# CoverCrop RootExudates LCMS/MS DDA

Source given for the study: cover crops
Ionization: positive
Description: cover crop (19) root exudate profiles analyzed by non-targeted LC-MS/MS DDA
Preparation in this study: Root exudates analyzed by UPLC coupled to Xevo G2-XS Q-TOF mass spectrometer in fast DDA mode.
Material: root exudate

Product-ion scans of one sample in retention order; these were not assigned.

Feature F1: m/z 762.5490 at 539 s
117.090[999]
175.136[886]
175.147[376]
233.167[216]
233.179[461]
234.189[226]
291.214[396]
291.224[312]
395.088[215]
456.324[215]
643.962[398]
744.384[215]
753.406[210]
762.549[226]

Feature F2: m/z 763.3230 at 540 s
117.091[34]
149.031[45]
229.044[26]
229.059[20]
234.177[17]
282.223[61]
571.485[17]
625.245[14]
647.252[17]
679.491[16]
718.236[18]
737.907[29]
752.872[15]
763.330[999]

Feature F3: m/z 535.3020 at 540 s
134.082[753]
187.160[885]
256.164[393]
269.196[999]
269.224[426]
270.325[540]
279.159[426]
289.160[409]
336.229[409]
351.173[393]
495.358[393]
506.218[393]
517.312[524]
529.006[442]

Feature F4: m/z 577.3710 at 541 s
207.068[544]
228.098[353]
267.184[558]
289.198[573]
311.189[565]
312.183[676]
329.170[529]
378.195[646]
393.334[999]
435.228[441]
487.048[485]
536.317[470]
561.288[617]
573.746[690]

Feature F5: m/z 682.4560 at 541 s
153.136[999]
215.128[412]
323.827[523]
341.118[396]
367.163[618]
368.162[523]
484.282[602]
515.355[476]
541.228[444]
559.162[824]
597.335[460]
641.269[396]
643.335[539]
669.811[412]

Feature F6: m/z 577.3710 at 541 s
135.083[725]
298.253[764]
307.164[568]
311.159[685]
332.126[607]
334.072[646]
349.845[549]
359.071[862]
379.927[549]
382.166[999]
466.175[509]
535.315[549]
553.290[646]
561.327[725]

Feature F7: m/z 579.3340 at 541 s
156.069[325]
235.154[350]
273.183[624]
289.165[999]
292.160[512]
293.180[387]
294.951[337]
364.113[312]
368.158[450]
383.220[337]
465.180[337]
502.304[387]
539.043[375]
549.301[537]

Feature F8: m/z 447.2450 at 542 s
69.072[451]
107.092[628]
111.043[516]
137.061[564]
180.032[950]
196.925[500]
275.079[757]
278.152[451]
309.176[725]
348.122[693]
377.815[999]
385.277[516]
430.288[564]
430.350[950]

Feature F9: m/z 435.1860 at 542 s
115.079[50]
115.085[40]
146.984[233]
203.045[59]
221.053[123]
221.064[87]
280.167[27]
321.145[999]
322.147[35]
322.159[43]
349.171[26]
367.156[57]
383.131[29]
407.251[26]

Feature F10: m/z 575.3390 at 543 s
140.062[523]
141.061[920]
253.178[476]
327.152[587]
330.227[999]
369.105[793]
371.200[523]
375.215[539]
399.224[476]
432.104[777]
433.173[539]
462.466[523]
513.547[539]
535.284[539]

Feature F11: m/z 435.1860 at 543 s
115.076[160]
115.082[33]
116.086[41]
146.980[220]
146.987[94]
203.046[120]
221.058[144]
262.153[38]
280.164[24]
321.145[999]
322.145[72]
322.166[28]
367.143[22]
367.165[29]

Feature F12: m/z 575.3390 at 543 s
93.071[404]
135.083[416]
200.168[360]
225.054[348]
263.077[382]
283.132[427]
335.167[326]
343.131[326]
344.148[382]
349.165[382]
351.227[999]
469.330[360]
516.753[472]
533.236[337]
